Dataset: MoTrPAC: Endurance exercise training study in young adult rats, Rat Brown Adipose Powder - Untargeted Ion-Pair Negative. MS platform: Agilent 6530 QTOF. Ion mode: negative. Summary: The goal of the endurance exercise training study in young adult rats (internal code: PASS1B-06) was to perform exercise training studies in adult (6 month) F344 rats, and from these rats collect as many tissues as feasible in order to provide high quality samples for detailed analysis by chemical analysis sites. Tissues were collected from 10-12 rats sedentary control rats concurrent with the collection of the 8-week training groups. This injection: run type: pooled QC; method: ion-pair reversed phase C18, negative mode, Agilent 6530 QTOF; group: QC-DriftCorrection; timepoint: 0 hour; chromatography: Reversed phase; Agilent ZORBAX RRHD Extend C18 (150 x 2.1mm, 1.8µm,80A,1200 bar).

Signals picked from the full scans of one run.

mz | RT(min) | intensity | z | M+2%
310.203 | 0.29 | 1.4e4 | 1 | -
980.016 | 0.69 | 2.2e5 | 1 | 4
982.990 | 0.69 | 4.3e4 | 1 | -
1037.929 | 0.69 | 2.5e4 | 1 | -
955.971 | 0.69 | 1.3e4 | 1 | -
583.006 | 1.05 | 1.5e5 | 1 | -
665.012 | 1.05 | 1.1e5 | 1 | 19
747.018 | 1.05 | 7.0e4 | - | -
649.037 | 1.05 | 5.1e4 | 1 | 11
929.005 | 1.05 | 1.3e4 | - | -
936.960 | 1.05 | 1.3e4 | 1 | -
854.954 | 1.07 | 1.3e4 | - | -
1090.894 | 1.09 | 1.5e4 | - | -
991.913 | 1.09 | 1.3e4 | - | -
141.023 | 1.10 | 3.3e5 | 1 | 1
598.980 | 1.10 | 2.1e5 | 1 | -
696.961 | 1.10 | 1.9e5 | - | -
500.999 | 1.10 | 1.5e5 | 1 | 18
860.974 | 1.10 | 9.2e4 | - | -
958.955 | 1.10 | 7.7e4 | 1 | 43
974.930 | 1.10 | 7.5e4 | 1 | 49
156.998 | 1.10 | 7.1e4 | 1 | 7
942.981 | 1.10 | 5.7e4 | - | -
796.941 | 1.10 | 5.2e4 | - | -
780.967 | 1.10 | 5.1e4 | 1 | -
1072.912 | 1.10 | 4.2e4 | 1 | -
1138.943 | 1.10 | 3.7e4 | - | -
779.971 | 1.10 | 3.1e4 | - | -
420.992 | 1.10 | 3.0e4 | - | -
1058.937 | 1.10 | 2.7e4 | - | -
992.904 | 1.10 | 2.5e4 | - | -
450.941 | 1.10 | 2.5e4 | - | -
615.958 | 1.10 | 2.5e4 | - | -
713.939 | 1.10 | 2.2e4 | - | -
1156.917 | 1.10 | 2.1e4 | - | -
944.980 | 1.10 | 2.1e4 | - | -
1140.943 | 1.10 | 1.9e4 | 1 | -
1041.964 | 1.10 | 1.7e4 | - | -
404.021 | 1.10 | 1.7e4 | - | -
1172.896 | 1.10 | 1.6e4 | - | -
1155.923 | 1.10 | 1.6e4 | - | -
1124.968 | 1.10 | 1.3e4 | - | -
322.014 | 1.10 | 1.3e4 | - | -
146.082 | 1.20 | 4.5e4 | - | -
316.117 | 1.22 | 3.8e4 | 1 | -
179.056 | 1.22 | 2.8e4 | 1 | -
104.036 | 1.22 | 2.6e4 | - | -
131.046 | 1.22 | 1.7e4 | - | -
239.077 | 1.22 | 1.3e4 | - | -
410.128 | 1.24 | 1.4e5 | 1 | 9
145.062 | 1.24 | 9.0e4 | - | -
285.113 | 1.24 | 4.1e4 | - | -
667.230 | 1.24 | 2.8e4 | - | -
792.244 | 1.24 | 2.6e4 | - | -
214.049 | 1.24 | 2.3e4 | - | -
402.165 | 1.24 | 2.0e4 | - | -
242.080 | 1.24 | 1.7e4 | - | -
381.110 | 1.25 | 1.2e5 | 1 | -
660.156 | 1.25 | 6.0e4 | - | -
785.171 | 1.25 | 4.1e4 | - | -
910.185 | 1.25 | 3.7e4 | - | -
1035.199 | 1.25 | 3.3e4 | - | -
499.051 | 1.27 | 2.1e5 | 1 | 23
874.094 | 1.27 | 1.8e5 | 1 | 37
749.080 | 1.27 | 1.6e5 | 1 | 33
624.065 | 1.27 | 1.3e5 | 1 | 27
999.109 | 1.27 | 1.2e5 | 1 | 45
1124.123 | 1.27 | 1.0e5 | 1 | 49
631.137 | 1.27 | 6.5e4 | - | -
756.152 | 1.27 | 5.9e4 | - | -
1131.194 | 1.27 | 5.2e4 | 1 | 40
1006.180 | 1.27 | 4.6e4 | - | -
964.135 | 1.27 | 1.7e4 | - | -
1008.178 | 1.27 | 1.5e4 | 1 | -
839.121 | 1.27 | 1.5e4 | 1 | 31
589.091 | 1.27 | 1.4e4 | 1 | -
866.158 | 1.27 | 1.2e4 | - | -
124.008 | 1.29 | 4.8e5 | 1 | 5
249.022 | 1.29 | 2.9e5 | 1 | 9
880.150 | 1.29 | 8.7e4 | - | -
755.135 | 1.29 | 7.5e4 | - | -
1005.164 | 1.29 | 5.2e4 | - | -
79.958 | 1.29 | 4.2e4 | - | -
374.036 | 1.29 | 2.1e4 | 1 | 17
1137.246 | 1.29 | 1.7e4 | - | -
505.106 | 1.30 | 1.3e5 | - | -
630.121 | 1.30 | 1.2e5 | - | -
636.175 | 1.30 | 1.0e5 | - | -
886.204 | 1.30 | 7.2e4 | 1 | -
892.259 | 1.30 | 4.5e4 | - | -
761.189 | 1.30 | 3.9e4 | - | -
637.187 | 1.30 | 3.0e4 | - | -
364.092 | 1.30 | 2.1e4 | 1 | -
511.161 | 1.32 | 7.6e4 | 1 | 12
380.091 | 1.32 | 3.0e4 | - | -
773.300 | 1.32 | 2.7e4 | - | -
387.164 | 1.32 | 1.3e4 | - | -
779.354 | 1.33 | 1.2e5 | 1 | -
88.041 | 1.33 | 8.8e4 | 1 | -
130.062 | 1.33 | 7.7e4 | 1 | -
